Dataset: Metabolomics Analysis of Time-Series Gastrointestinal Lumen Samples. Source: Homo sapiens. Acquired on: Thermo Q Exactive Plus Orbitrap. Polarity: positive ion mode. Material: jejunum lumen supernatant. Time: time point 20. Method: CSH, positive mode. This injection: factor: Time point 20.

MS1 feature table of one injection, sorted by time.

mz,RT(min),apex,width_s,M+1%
198.197,0.78,1.3e5,34,-
213.229,0.79,1.3e5,7,-
273.171,0.79,9.0e4,5,-
350.894,0.80,1.1e5,25,-
434.019,0.80,1.1e5,11,-
139.124,0.81,5.4e5,9,-
220.935,0.81,3.6e5,47,-
252.047,0.81,1.0e5,10,-
196.156,0.81,9.8e4,26,-
125.987,0.83,2.1e5,12,-
135.102,0.84,4.5e5,2,-
197.168,0.85,1.0e5,26,-
332.281,0.85,9.6e4,3,-
214.958,0.86,1.3e5,3,-
360.312,0.87,1.2e5,4,-
418.882,0.87,1.1e5,15,-
542.326,0.87,1.2e5,6,26
376.308,0.87,9.3e4,3,-
298.275,0.90,4.5e5,5,17
214.150,0.90,3.3e5,3,-
198.177,0.91,2.3e5,11,-
214.068,0.91,1.3e5,16,-
214.116,0.91,1.3e5,6,-
424.898,0.91,1.1e5,32,-
327.079,0.91,1.1e5,3,-
304.301,0.91,8.8e4,4,-
518.326,0.92,4.0e5,6,34
307.228,0.92,2.8e5,6,23
396.312,0.92,1.3e5,5,21
324.894,0.92,1.1e5,16,-
135.102,0.94,5.5e5,4,-
196.180,0.94,1.9e5,22,-
196.181,0.95,1.7e5,36,-
139.124,0.96,5.7e5,8,-
421.292,0.96,1.2e5,4,-
371.164,0.97,9.4e4,6,-
392.882,0.97,9.0e4,21,-
196.160,0.98,1.4e5,32,-
167.013,0.98,1.2e5,24,-
219.196,0.99,9.2e4,5,-
135.102,1.01,5.1e5,4,11
200.202,1.02,1.9e5,3,-
315.197,1.04,2.1e5,3,30
509.481,1.04,1.0e5,4,-
523.497,1.04,1.0e5,4,-
370.228,1.05,1.2e5,3,-
329.318,1.05,1.0e5,3,-
238.254,1.05,9.5e4,3,-
358.297,1.06,1.7e5,5,-
593.526,1.06,9.7e4,2,-
696.420,1.06,4.7e5,4,40
267.173,1.06,2.8e5,4,18
438.216,1.06,1.3e5,3,-
197.168,1.06,9.4e4,8,-
140.069,1.06,9.0e4,19,-
701.375,1.07,2.1e5,4,38
163.076,1.07,9.2e4,5,-
198.178,1.08,2.3e5,9,-
388.213,1.08,1.5e5,3,-
566.324,1.08,1.0e5,4,-
214.065,1.09,1.1e5,14,-
542.324,1.10,1.8e5,4,-
213.229,1.10,1.3e5,3,-
335.127,1.13,2.7e5,3,11
356.911,1.13,2.1e5,47,-
285.163,1.13,1.2e5,3,-
214.068,1.13,1.2e5,8,-
415.213,1.13,8.9e4,3,-
328.286,1.14,5.5e5,4,24
313.145,1.14,4.7e5,3,23
350.268,1.14,1.7e5,4,-
546.348,1.15,9.8e4,2,-
310.275,1.15,9.2e4,3,-
482.326,1.16,5.5e5,4,28
214.031,1.16,4.6e5,6,-
697.423,1.16,9.2e4,3,-
135.102,1.17,5.2e5,4,-
570.358,1.17,1.8e5,3,41
242.285,1.17,1.5e5,4,-
701.375,1.17,1.0e5,3,-
198.196,1.18,1.2e5,15,-
538.460,1.18,1.1e5,5,-
542.324,1.19,2.3e5,4,28
318.302,1.19,1.8e5,4,-
434.268,1.19,1.4e5,4,19
214.150,1.20,4.0e5,6,13
198.179,1.20,2.0e5,3,-
269.249,1.20,1.3e5,3,-
214.142,1.20,9.0e4,2,-
214.110,1.20,1.8e5,9,-
196.181,1.22,1.6e5,13,-
386.328,1.22,1.0e5,5,-
196.220,1.22,9.5e4,20,-
324.894,1.22,9.4e4,6,-
214.034,1.23,4.6e5,4,-
149.024,1.23,4.4e5,5,7
279.160,1.23,2.9e5,4,23
324.218,1.23,2.6e5,4,24
301.142,1.23,1.5e5,4,-
230.141,1.23,1.2e5,4,-
546.402,1.23,9.7e4,4,-
252.047,1.23,9.3e4,6,-
399.252,1.23,2.6e5,3,24
460.870,1.23,1.0e5,7,-
196.162,1.24,1.3e5,11,-
275.279,1.25,8.8e4,9,-
398.899,1.25,8.7e4,2,-
570.357,1.26,9.1e4,3,47
269.210,1.27,5.5e5,3,13
139.124,1.27,5.1e5,14,-
214.147,1.27,4.8e5,19,-
352.307,1.27,1.5e5,3,-
279.233,1.27,1.5e5,3,-
313.236,1.27,1.4e5,3,-
576.413,1.27,1.0e5,2,-
336.312,1.27,4.0e5,3,27
214.116,1.27,1.1e5,6,-
532.387,1.28,9.1e4,3,-
508.342,1.29,1.4e5,4,25
140.069,1.29,9.9e4,5,-
568.340,1.29,9.8e4,3,-
135.102,1.31,5.3e5,5,-
510.259,1.31,4.2e5,4,27
298.348,1.31,1.2e5,3,-
322.273,1.31,2.9e5,4,23
518.323,1.31,1.4e5,3,-
572.230,1.31,1.4e5,4,-
323.221,1.31,1.1e5,5,-
578.247,1.31,1.1e5,3,-
386.328,1.31,9.3e4,4,-
351.275,1.31,9.0e4,3,-
282.280,1.32,3.1e5,4,-
346.882,1.33,1.5e5,7,-
214.113,1.33,1.3e5,9,-
198.178,1.34,2.4e5,18,-
384.313,1.34,9.6e4,3,-
471.381,1.34,9.2e4,3,-
356.281,1.35,1.6e5,4,18
152.948,1.35,1.2e5,42,-
298.275,1.35,9.9e4,6,-
400.307,1.36,2.2e5,3,26
444.334,1.36,2.0e5,3,33
343.333,1.36,1.7e5,7,-
216.924,1.37,1.3e5,20,-
214.117,1.37,8.7e4,4,-
196.160,1.37,1.3e5,11,-
159.027,1.38,1.0e5,5,-
139.124,1.39,5.3e5,8,-
278.894,1.39,2.3e5,46,-
320.258,1.39,1.1e5,7,-
252.047,1.39,1.0e5,5,-
332.333,1.40,1.6e5,6,-
214.068,1.40,1.5e5,16,-
466.887,1.40,9.6e4,2,-
414.870,1.40,9.3e4,6,-
158.965,1.40,9.1e4,4,-
534.366,1.40,2.4e5,3,41
539.321,1.41,2.1e5,3,15
214.958,1.41,1.1e5,5,-
439.366,1.43,2.9e5,3,15
243.244,1.43,9.3e4,10,-
576.283,1.44,2.0e5,4,26
472.257,1.44,1.4e5,3,-
197.168,1.44,1.1e5,28,-
471.381,1.44,9.4e4,3,-
214.034,1.44,5.0e5,5,-
124.334,1.44,2.5e5,3,-
496.141,1.44,2.5e5,3,-
654.300,1.44,2.2e5,4,-
515.315,1.44,1.6e5,2,-
184.074,1.44,1.3e5,2,-
648.282,1.44,1.3e5,3,-
722.287,1.44,1.0e5,3,-
237.078,1.44,9.6e4,6,-
544.340,1.45,4.2e5,3,31
580.295,1.45,3.0e5,4,43
496.551,1.45,2.7e5,2,-
554.395,1.45,2.4e5,2,-
124.337,1.45,1.8e5,3,-
124.088,1.45,1.8e5,5,-
410.268,1.45,1.7e5,3,-
196.181,1.45,1.5e5,7,-
991.676,1.45,1.4e5,1,-
644.270,1.45,1.3e5,4,-
602.276,1.45,1.2e5,3,-
478.332,1.46,1.4e5,4,-
716.270,1.46,1.4e5,4,-
499.305,1.47,1.0e5,3,-
214.149,1.47,5.0e5,9,-
158.031,1.47,1.8e5,5,-
454.295,1.48,4.9e5,4,25
302.307,1.49,1.8e5,4,-
213.229,1.49,1.1e5,2,-
214.031,1.50,4.3e5,3,-
510.277,1.50,1.9e5,3,29
297.244,1.52,9.0e4,3,-
342.302,1.52,8.7e4,3,-
534.366,1.52,1.4e5,3,-
539.321,1.52,1.3e5,3,-
196.120,1.52,1.0e5,15,-
